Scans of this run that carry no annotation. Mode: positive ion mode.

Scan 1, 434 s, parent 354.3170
m/z	intensidade
95.0165	8.36
95.0821	4.88
113.0767	3.66
117.0770	8.00
121.0553	3.85
125.0778	3.54
125.1336	7.81
131.0890	3.42
145.1024	5.07
147.0811	5.49
251.2787	7.08
275.2369	3.66
295.2898	5.74
313.2955	24.90
314.3057	3.42
331.3020	86.82
331.6511	3.60
332.3092	19.35
333.3085	10.80
349.3037	6.35
350.3174	4.64
354.3197	100.00

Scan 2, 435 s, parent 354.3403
m/z	intensidade
75.0263	4.59
95.0158	7.67
97.1043	3.20
117.0672	3.92
118.0746	3.26
120.0463	3.62
121.0660	3.56
131.0882	7.73
139.1511	3.32
141.1140	3.02
147.0805	4.11
161.0994	3.20
163.0205	3.62
211.0426	4.05
251.1796	3.14
265.2524	3.08
313.2953	12.38
314.2986	6.40
331.3030	100.00
332.3056	35.25
333.3068	6.76
349.3129	11.83

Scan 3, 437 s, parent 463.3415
m/z	intensidade
109.1022	12.82
171.1382	100.00
172.1421	32.91
237.1058	6.62
245.0215	7.05
273.2582	8.12
341.0198	8.54
358.2868	8.33
363.1018	7.90
371.1239	17.74
403.2919	4.27
404.3031	11.11
447.2321	8.33
461.3155	11.96

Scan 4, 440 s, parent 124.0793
m/z	intensidade
112.8539	100.00

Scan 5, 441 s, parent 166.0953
m/z	intensidade
120.0729	10.06
124.0837	19.18
148.0833	6.15
151.0080	6.98
166.0977	100.00

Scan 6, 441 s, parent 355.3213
m/z	intensidade
79.0191	3.58
93.0349	3.03
97.0986	2.78
99.0629	8.89
113.0301	3.13
117.0723	8.25
127.0421	3.33
153.1173	3.18
206.0206	3.08
211.0409	4.67
257.2003	3.08
311.2702	3.18
313.2947	19.73
314.2920	3.92
315.2922	5.61
330.2632	3.78
331.3033	100.00
332.3106	24.39
333.3020	10.13
349.3188	7.35
353.2792	9.44
355.3233	28.22

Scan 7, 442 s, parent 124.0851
m/z	intensidade
123.0770	3.45
123.0928	3.58
124.0395	12.55
124.0868	100.00

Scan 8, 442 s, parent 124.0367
m/z	intensidade
123.0923	7.83
124.0133	2.34
124.0371	25.37
124.0872	100.00

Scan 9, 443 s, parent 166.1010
m/z	intensidade
98.0719	40.15
124.0866	100.00
147.0905	34.85

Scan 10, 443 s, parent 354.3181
m/z	intensidade
77.0059	3.41
95.0143	7.38
97.0470	2.71
97.1031	3.72
99.0632	7.19
104.0200	2.71
113.0779	5.55
117.0719	7.57
129.0694	2.71
131.0885	6.18
137.1311	5.23
144.0917	3.09
147.0724	3.85
261.2381	4.10
292.9827	3.85
313.2963	13.11
314.2918	5.80
331.3030	100.00
332.3014	17.65
333.2997	4.98
349.3168	3.53
354.3169	65.09

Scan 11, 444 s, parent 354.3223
m/z	intensidade
89.0402	2.84
93.0371	4.70
99.0676	3.89
111.1150	3.43
117.0730	5.76
127.1452	2.84
131.0936	3.26
135.0794	3.56
147.0883	4.49
169.1931	2.79
193.0901	3.13
245.2253	3.13
248.9557	3.89
252.2818	2.92
263.2459	3.13
313.2931	20.48
314.2962	3.68
331.3024	100.00
332.3086	26.95
349.3143	5.21
350.3134	4.65
354.3186	94.97

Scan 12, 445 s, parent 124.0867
m/z	intensidade
97.0721	4.65
124.0862	100.00

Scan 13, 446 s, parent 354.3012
m/z	intensidade
75.0281	3.55
79.0179	5.48
95.0166	4.40
99.0628	4.35
101.0404	4.68
113.0778	2.88
117.0733	9.79
129.0727	3.31
131.0877	2.74
132.0928	3.36
251.2729	2.84
285.2523	2.84
299.1598	3.12
302.2511	2.88
313.2877	11.25
331.3017	100.00
332.3032	18.68
333.3067	3.31
336.3069	2.93
349.3175	5.44
350.2967	4.49
352.1314	2.93

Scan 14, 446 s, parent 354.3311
m/z	intensidade
89.0408	2.54
95.0154	7.64
99.0685	2.03
113.0840	2.92
117.0744	3.71
118.0737	2.27
119.0544	2.54
127.0962	2.27
131.0878	3.98
133.0904	3.04
145.1059	3.27
147.0817	3.60
153.1060	2.21
292.1625	2.36
295.2749	2.80
313.2906	21.35
314.2954	6.19
331.3020	100.00
332.3052	30.20
333.3035	4.10
349.3104	8.49
350.3136	4.21

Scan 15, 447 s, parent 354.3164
m/z	intensidade
107.0490	3.04
111.0585	2.66
111.1174	3.01
113.0742	2.07
117.0716	2.47
125.1309	2.85
131.0867	3.41
139.1512	3.63
253.2887	2.41
295.2667	2.22
313.2943	20.98
314.2953	4.17
331.3033	100.00
332.3060	22.17
333.3057	9.93
336.1187	2.16
349.3117	10.24
350.3134	2.88
351.3238	3.79
354.3195	91.70

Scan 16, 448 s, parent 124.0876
m/z	intensidade
123.0939	5.70
123.1500	0.68
124.0393	12.08
124.0864	100.00

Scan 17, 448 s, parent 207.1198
m/z	intensidade
148.0872	18.69
165.1096	21.45
166.0990	21.11
166.1196	13.49
190.9673	6.23
207.1235	100.00

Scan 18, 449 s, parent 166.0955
m/z	intensidade
124.0877	22.12
125.0657	5.81
125.0821	5.00
138.1000	6.83
166.0975	100.00

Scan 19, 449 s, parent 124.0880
m/z	intensidade
123.0893	1.97
123.8232	1.61
124.0360	13.10
124.0867	100.00
124.2190	1.97
124.2948	2.02

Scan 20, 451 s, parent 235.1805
m/z	intensidade
86.0969	16.42
235.1774	100.00

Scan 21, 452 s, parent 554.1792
m/z	intensidade
133.0910	8.17
221.1382	13.10
223.0602	83.50
224.0845	9.86
225.0388	19.87
225.0643	18.03
226.0436	13.87
267.0000	10.78
268.9724	12.63
281.0547	10.63
282.0305	10.17
285.0089	24.19
286.0162	13.71
299.0584	32.98
355.0667	46.22
356.0703	19.87
357.0667	18.49
371.0997	100.00
372.1007	55.62
373.0905	16.64
413.0237	10.32
521.1527	12.79

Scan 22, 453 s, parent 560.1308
m/z	intensidade
131.0714	13.31
193.1421	15.49
208.0326	15.49
223.0615	25.26
225.0663	12.50
233.1293	13.31
252.9667	9.78
279.0905	16.02
286.9965	9.78
299.0547	15.21
305.1954	11.14
333.1140	14.67
358.0643	13.59
359.0836	12.50
360.0673	20.11
373.1069	17.94
374.0898	13.04
375.0956	26.35
489.3054	10.05
543.2264	11.41
551.8915	15.21
560.1286	100.00

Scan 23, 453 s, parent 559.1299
m/z	intensidade
223.0566	4.68
225.0624	7.25
232.0708	4.58
233.1702	4.20
251.1202	6.30
251.9610	4.96
270.9965	6.01
282.0612	6.39
286.0034	4.10
299.0653	5.25
300.0856	4.49
301.0575	8.78
356.0792	5.73
357.0680	9.92
371.0991	7.92
372.1044	20.23
373.1066	6.96
374.1002	10.88
380.2000	4.68
448.0279	4.20
557.3071	5.34
559.1258	100.00

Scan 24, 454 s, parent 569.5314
m/z	intensidade
115.0761	15.70
195.0941	15.98
281.1425	9.92
315.2959	15.98
315.9905	8.81
318.2495	12.12
331.3039	3.58
359.1689	10.19
397.2320	19.29
427.2407	5.51
515.6569	10.74
567.3595	19.84
569.5295	100.00

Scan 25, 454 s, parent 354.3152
m/z	intensidade
93.0350	2.13
95.0207	3.54
95.0885	2.29
97.1002	3.70
111.1249	2.29
117.0729	3.51
121.0706	2.58
129.0731	3.82
131.0891	5.26
147.0880	6.21
295.2823	3.86
313.2943	25.88
314.2889	2.64
331.3028	100.00
332.3054	23.21
333.3125	3.73
349.3100	7.43
350.3231	2.29
354.3190	95.90

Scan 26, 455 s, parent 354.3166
m/z	intensidade
77.0031	3.12
95.0177	5.32
97.1019	3.45
113.0604	2.04
113.0780	2.04
117.0743	4.80
131.0897	2.92
147.0838	6.89
149.0928	2.07
155.1822	2.34
247.1319	1.99
295.2912	3.20
301.2621	2.07
313.2359	2.04
313.2915	19.08
314.3008	6.31
331.3020	99.07
332.3041	23.27
333.2962	2.01
349.3098	9.43
350.3130	3.31
354.3190	100.00

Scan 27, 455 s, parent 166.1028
m/z	intensidade
124.0853	100.00
127.0051	7.14
148.0829	19.05
151.0124	46.43
162.0102	26.58

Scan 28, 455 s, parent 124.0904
m/z	intensidade
83.0611	3.75
98.9616	2.32
107.0751	2.04
124.0876	100.00

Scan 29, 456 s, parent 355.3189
m/z	intensidade
79.0203	2.47
85.0491	3.93
97.1007	2.57
98.0477	3.47
101.0375	3.54
111.1162	5.11
115.0632	2.29
117.0725	12.08
135.0826	3.90
147.0827	5.04
149.0955	2.50
295.2778	4.00
313.2955	18.52
314.2963	12.41
315.2914	3.29
331.3031	100.00
332.3062	20.48
333.3081	5.69
349.3141	11.66
350.3126	4.22
353.2584	2.40
355.3191	30.96

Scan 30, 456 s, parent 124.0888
m/z	intensidade
123.0786	4.35
124.0344	15.67
124.0865	100.00
124.1349	0.53

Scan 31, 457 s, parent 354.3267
m/z	intensidade
75.0205	2.47
95.0170	14.90
97.0340	2.02
99.0614	3.43
117.0689	8.89
131.0889	9.09
135.0699	4.14
146.1032	2.53
211.0370	2.02
241.1967	2.73
245.2199	3.23
247.2056	2.73
271.2507	2.98
295.1215	2.83
313.2910	28.03
314.2947	3.13
331.3033	100.00
332.3038	26.81
333.3049	4.95
349.3180	4.54
350.3218	4.29
352.1885	2.47

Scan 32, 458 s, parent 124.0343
m/z	intensidade
124.0374	14.75
124.0868	100.00
124.3434	1.30

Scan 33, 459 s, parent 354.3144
m/z	intensidade
89.0411	3.27
95.0159	5.18
98.0562	2.26
100.0677	2.14
103.0583	3.10
117.0709	5.15
139.1519	3.39
147.0823	6.05
155.1233	2.72
313.2947	9.23
331.3031	100.00
332.3027	15.60
333.2979	2.98
349.3037	7.53
351.3081	2.52

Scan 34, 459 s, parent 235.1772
m/z	intensidade
86.0975	25.00
125.9487	12.57
190.0974	9.13
199.0983	5.54
235.1785	100.00

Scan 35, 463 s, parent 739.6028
m/z	intensidade
102.0957	5.75
203.0528	6.59
233.1748	7.07
265.2811	3.35
381.2973	100.00
382.3030	23.11
383.3102	20.24
385.2315	5.15
411.2555	2.40
446.6940	3.47
470.3354	6.23
486.3284	3.47
488.3603	5.03
577.3538	3.83
583.1724	4.91
635.3722	2.28
637.3928	7.54
715.5433	5.51
725.2595	5.03

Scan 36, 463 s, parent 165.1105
m/z	intensidade
107.0706	17.77
124.0834	39.45
165.1129	100.00

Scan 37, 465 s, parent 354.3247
m/z	intensidade
77.0100	4.44
95.0153	6.81
99.0630	6.29
113.0757	8.81
113.1315	4.59
115.0597	6.59
131.0900	9.33
145.1072	5.55
148.0987	5.26
239.0973	4.74
269.2357	4.29
295.2766	5.18
303.2866	6.88
313.2923	25.54
314.2975	5.40
331.3073	100.00
332.3110	27.76
332.3709	4.29
333.3150	5.92
349.3167	9.11
350.3269	6.00
354.3229	93.36

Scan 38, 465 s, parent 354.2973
m/z	intensidade
75.0276	3.41
85.0423	3.47
95.0186	2.83
97.0455	2.51
98.0501	4.59
99.0603	6.40
100.0620	4.00
102.0434	3.63
111.1229	3.31
117.0700	8.32
131.0901	10.50
165.0953	2.67
290.2503	3.41
295.2752	2.83
311.2659	2.93
313.2938	20.58
321.2946	3.68
331.3033	100.00
332.3088	20.06
333.3042	5.65
335.0683	3.57
349.3126	12.48

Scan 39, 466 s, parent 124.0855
m/z	intensidade
123.0894	4.26
124.0359	11.95
124.0863	100.00
124.5210	1.51

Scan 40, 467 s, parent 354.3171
m/z	intensidade
79.0208	2.16
95.0148	4.16
97.0469	2.14
97.1016	4.45
99.0620	7.72
101.0396	2.58
117.0751	5.61
131.0880	4.03
147.0794	2.00
313.2915	15.43
314.2918	4.41
315.2906	2.09
331.3022	99.41
332.3052	18.33
333.3062	5.12
349.3086	10.57
354.3167	100.00

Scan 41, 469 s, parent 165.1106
m/z	intensidade
120.0806	17.11
124.0871	61.96
165.1146	100.00

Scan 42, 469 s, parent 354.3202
m/z	intensidade
77.0057	3.46
85.0495	3.24
99.0651	5.29
99.1165	4.00
111.1179	6.71
113.1317	3.51
117.0712	5.51
120.0580	3.11
126.0842	4.13
131.0874	10.00
132.0883	3.11
152.0070	3.33
230.1365	3.33
263.2310	4.49
313.2909	22.44
314.2933	3.02
331.2407	2.80
331.3026	100.00
332.3061	22.52
333.2978	3.38
349.3108	5.47
354.3172	70.70

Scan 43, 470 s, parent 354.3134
m/z	intensidade
95.0847	2.30
97.1025	4.30
99.0617	8.98
113.0755	4.56
117.0773	3.78
130.0772	2.34
131.0938	2.30
147.0851	3.99
153.0978	2.86
167.1058	3.52
173.1439	2.86
230.1587	2.47
239.2203	2.47
295.2861	3.04
313.2939	10.77
314.2860	5.16
331.3044	100.00
332.3080	18.10
333.3018	3.95
333.3198	3.38
349.3141	8.16
354.3180	94.73

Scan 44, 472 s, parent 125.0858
m/z	intensidade
124.0355	5.31
124.0863	100.00
125.0257	4.47
125.0751	14.98

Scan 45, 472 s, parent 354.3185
m/z	intensidade
77.0053	4.62
90.0469	2.33
93.0358	2.57
95.0150	2.43
99.0623	2.43
111.1142	2.33
117.0755	7.40
131.0883	8.14
167.0938	2.12
279.2557	2.50
295.2872	2.33
313.1776	2.43
313.2928	24.54
314.2956	4.45
331.3036	100.00
332.3050	24.74
333.3027	4.41
333.3318	2.64
349.3131	5.56
350.3156	2.61
351.3152	3.20
354.3197	91.85

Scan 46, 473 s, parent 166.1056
m/z	intensidade
124.0890	100.00
125.0695	21.28
149.0852	14.82
151.0071	17.49

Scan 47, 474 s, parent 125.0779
m/z	intensidade
124.0394	3.72
124.0866	100.00
125.0815	20.89
125.1458	1.76

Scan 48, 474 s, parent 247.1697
m/z	intensidade
80.9518	18.40
124.0852	100.00
206.0874	10.40
211.1304	11.73
247.1675	43.99

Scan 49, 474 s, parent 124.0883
m/z	intensidade
123.0954	5.63
124.0372	10.42
124.0864	100.00

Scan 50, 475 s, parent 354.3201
m/z	intensidade
102.0438	3.80
107.0535	3.30
113.0265	4.43
117.0727	11.49
121.0669	3.26
123.1198	3.35
125.0787	3.21
125.1305	4.98
131.0901	7.46
141.1019	4.71
147.0815	7.97
177.1299	3.89
230.1398	3.30
294.1495	3.71
313.2926	32.71
314.2973	9.37
331.3030	97.46
332.3014	33.72
333.2997	4.84
349.3127	10.18
350.3111	4.39
354.3184	100.00

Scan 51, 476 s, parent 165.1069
m/z	intensidade
124.0883	100.00
125.0778	59.11
148.0887	29.92
150.0691	64.22

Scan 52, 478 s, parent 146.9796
m/z	intensidade
104.0489	100.00
123.9652	32.69
124.9641	47.12
129.0304	48.07
146.9760	50.00

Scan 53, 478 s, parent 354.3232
m/z	intensidade
77.0075	3.55
86.0462	2.38
95.0160	4.90
97.1006	2.63
113.0765	5.26
113.1314	4.33
117.0737	10.83
125.1340	2.02
131.0880	15.26
141.1077	2.59
163.1163	2.02
181.1620	2.06
203.1895	2.13
302.2781	1.99
313.2921	21.62
314.2970	7.78
331.3023	77.69
331.3485	6.35
332.3034	20.80
333.3049	4.54
349.3189	8.45
354.3188	100.00

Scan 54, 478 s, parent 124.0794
m/z	intensidade
108.0650	100.00

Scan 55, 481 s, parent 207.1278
m/z	intensidade
124.0876	21.70
148.0883	20.48
150.0666	12.19
165.1077	17.81
166.0942	8.29
207.1242	100.00

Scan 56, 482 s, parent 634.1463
m/z	intensidade
117.0840	11.74
169.0480	21.67
211.0406	14.68
223.0606	27.54
224.0640	19.64
226.0565	11.06
233.1733	18.96
298.0725	12.19
302.0562	16.03
327.2028	12.87
341.2503	15.34
356.0585	13.77
358.0772	28.89
361.0304	11.96
373.1021	26.19
374.0992	14.44
375.0846	12.19
429.2206	12.19
447.1371	13.09
449.1036	14.23
468.9580	11.29
634.1479	100.00

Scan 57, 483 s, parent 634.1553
m/z	intensidade
87.0461	10.46
117.0533	8.53
117.0880	7.84
123.0400	7.84
169.1158	10.11
197.0834	8.88
209.0348	7.67
225.0575	8.71
237.1441	7.49
265.1864	10.11
300.0586	17.95
351.1737	9.06
356.0847	8.88
358.0669	15.68
372.1711	9.06
373.1033	24.21
374.1157	9.41
376.0993	10.97
432.0970	12.89
437.2333	8.71
448.1070	8.02
634.1540	100.00

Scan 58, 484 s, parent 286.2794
m/z	intensidade
99.0589	86.66
169.0460	69.33
173.1575	93.33
181.0829	68.02
185.1445	98.63
185.8750	100.00
191.9897	59.98
223.2033	74.63
226.0741	58.67

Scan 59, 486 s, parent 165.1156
m/z	intensidade
107.0600	7.78
120.0799	8.26
124.0862	36.52
125.0895	5.51
148.0822	6.23
165.1149	100.00

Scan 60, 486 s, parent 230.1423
m/z	intensidade
169.0289	12.30
230.1385	100.00

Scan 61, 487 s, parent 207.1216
m/z	intensidade
125.0731	14.92
148.0867	16.70
150.0649	11.13
164.0973	10.91
165.0731	6.68
165.1118	45.21
166.0994	14.26
166.1097	15.59
207.1246	100.00

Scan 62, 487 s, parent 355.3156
m/z	intensidade
90.0385	3.08
97.0518	3.56
99.0638	7.41
114.0794	4.72
117.0693	4.90
118.0725	4.12
121.0658	6.93
125.1346	3.99
129.0818	3.16
131.0879	13.48
211.2359	3.90
215.1735	3.77
232.1250	3.34
295.2733	3.21
313.2904	28.61
314.2910	5.98
331.3042	100.00
332.3065	23.84
333.3043	8.80
349.3156	6.29
350.3168	6.50
353.2706	5.51

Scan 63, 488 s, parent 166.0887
m/z	intensidade
108.0813	36.08
124.0887	100.00
125.0746	63.92
126.0786	30.06
139.1316	9.29

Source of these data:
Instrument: maXis
Run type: blank
Dataset: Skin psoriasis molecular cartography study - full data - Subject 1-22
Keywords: Skin, Psoriasis
